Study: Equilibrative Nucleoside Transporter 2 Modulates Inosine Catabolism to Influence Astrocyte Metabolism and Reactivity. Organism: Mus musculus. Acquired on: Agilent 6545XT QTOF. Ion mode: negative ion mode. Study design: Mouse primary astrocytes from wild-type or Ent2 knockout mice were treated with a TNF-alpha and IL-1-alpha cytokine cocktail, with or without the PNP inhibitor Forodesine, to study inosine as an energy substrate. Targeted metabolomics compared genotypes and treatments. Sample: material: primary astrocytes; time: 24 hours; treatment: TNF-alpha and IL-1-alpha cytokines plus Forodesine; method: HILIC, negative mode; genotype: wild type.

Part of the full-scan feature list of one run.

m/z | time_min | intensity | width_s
141.0 | 2.42 | 7.6e2 | 8
65.0 | 2.42 | 3.5e2 | 2
199.0 | 2.47 | 5.3e2 | 4
214.0 | 2.48 | 5.2e4 | 4
117.0 | 2.48 | 9.1e2 | 5
72.0 | 2.48 | 8.4e2 | 4
451.0 | 2.48 | 6.0e2 | 4
134.1 | 2.48 | 5.8e2 | 7
140.0 | 2.48 | 3.8e2 | 4
197.0 | 2.49 | 1.5e3 | 6
236.0 | 2.49 | 4.7e2 | 7
151.0 | 2.52 | 1.5e3 | 4
328.0 | 2.54 | 5.3e2 | 2
219.0 | 2.54 | 9.5e2 | 3
334.1 | 2.54 | 6.4e2 | 3
148.0 | 2.55 | 6.7e2 | 3
217.0 | 2.56 | 4.8e2 | 5
128.0 | 2.57 | 7.2e3 | 3
237.1 | 2.57 | 1.7e3 | 2
77.0 | 2.58 | 2.1e3 | 66
199.0 | 2.61 | 4.0e2 | 2
165.0 | 2.63 | 9.8e2 | 21
154.9 | 2.63 | 3.7e2 | 10
121.0 | 2.64 | 3.4e3 | 47
271.0 | 2.67 | 1.8e3 | 12
77.0 | 2.67 | 1.2e3 | 29
249.0 | 2.67 | 9.8e2 | 4
82.0 | 2.69 | 5.1e2 | 15
146.0 | 2.71 | 1.3e3 | 34
190.0 | 2.74 | 5.1e2 | 38
73.0 | 2.75 | 3.6e2 | 21
249.0 | 2.80 | 1.7e3 | 71
257.9 | 2.86 | 3.8e2 | 5
95.0 | 2.87 | 7.5e2 | 52
85.0 | 2.88 | 5.8e2 | 5
180.1 | 2.91 | 3.6e2 | 10
206.0 | 2.93 | 3.6e2 | 14
116.1 | 2.93 | 4.0e2 | 14
237.1 | 3.00 | 4.9e2 | 3
124.0 | 3.03 | 5.6e4 | 6
80.0 | 3.03 | 1.8e4 | 6
128.0 | 3.03 | 2.6e3 | 5
249.0 | 3.03 | 9.9e2 | 3
82.0 | 3.03 | 8.3e2 | 7
271.0 | 3.04 | 2.0e3 | 6
154.9 | 3.10 | 6.2e2 | 10
217.0 | 3.14 | 1.6e3 | 13
201.0 | 3.14 | 8.6e2 | 24
181.1 | 3.14 | 5.4e2 | 9
173.0 | 3.14 | 3.6e2 | 8
173.0 | 3.20 | 9.4e2 | 10
66.0 | 3.21 | 3.6e2 | 2
119.0 | 3.26 | 4.3e3 | 2
114.1 | 3.26 | 6.1e2 | 11
350.9 | 3.26 | 5.2e2 | 2
141.0 | 3.27 | 2.6e3 | 5
294.9 | 3.27 | 1.4e3 | 3
159.0 | 3.27 | 7.6e2 | 5
546.8 | 3.27 | 4.6e2 | 2
392.9 | 3.28 | 2.2e3 | 4
490.9 | 3.28 | 1.8e3 | 5
115.0 | 3.28 | 1.2e3 | 7
644.8 | 3.28 | 5.4e2 | 3
492.9 | 3.28 | 5.2e2 | 5
742.8 | 3.28 | 4.7e2 | 5
854.7 | 3.28 | 3.9e2 | 4
506.9 | 3.29 | 3.9e3 | 8
590.8 | 3.29 | 1.4e3 | 10
394.9 | 3.29 | 6.0e2 | 5
686.8 | 3.30 | 5.5e3 | 12
408.9 | 3.30 | 4.9e3 | 8
588.8 | 3.30 | 3.5e3 | 10
310.9 | 3.31 | 2.9e3 | 10
688.8 | 3.31 | 2.3e3 | 14
508.9 | 3.31 | 1.2e3 | 8
1001.7 | 3.31 | 3.4e2 | 4
784.8 | 3.32 | 4.1e3 | 18
604.9 | 3.32 | 2.5e3 | 13
786.8 | 3.32 | 2.3e3 | 17
840.7 | 3.32 | 4.3e2 | 5
952.7 | 3.32 | 3.8e2 | 4
903.7 | 3.32 | 3.8e2 | 2
982.7 | 3.33 | 2.7e3 | 19
884.8 | 3.33 | 2.1e3 | 20
606.9 | 3.33 | 8.9e2 | 14
882.8 | 3.33 | 2.9e3 | 20
981.7 | 3.33 | 8.2e2 | 16
1176.7 | 3.34 | 6.9e2 | 19
1082.7 | 3.34 | 4.5e2 | 18
1276.7 | 3.35 | 5.0e2 | 19
983.7 | 3.35 | 5.0e2 | 20
1080.7 | 3.36 | 1.2e3 | 20
1178.7 | 3.36 | 8.1e2 | 20
1079.7 | 3.36 | 4.0e2 | 19
980.7 | 3.37 | 3.3e3 | 20
984.7 | 3.37 | 6.6e2 | 20
1274.7 | 3.37 | 3.8e2 | 18
1078.7 | 3.39 | 1.3e3 | 20
1059.7 | 3.40 | 3.4e2 | 14
355.9 | 3.42 | 8.7e2 | 21
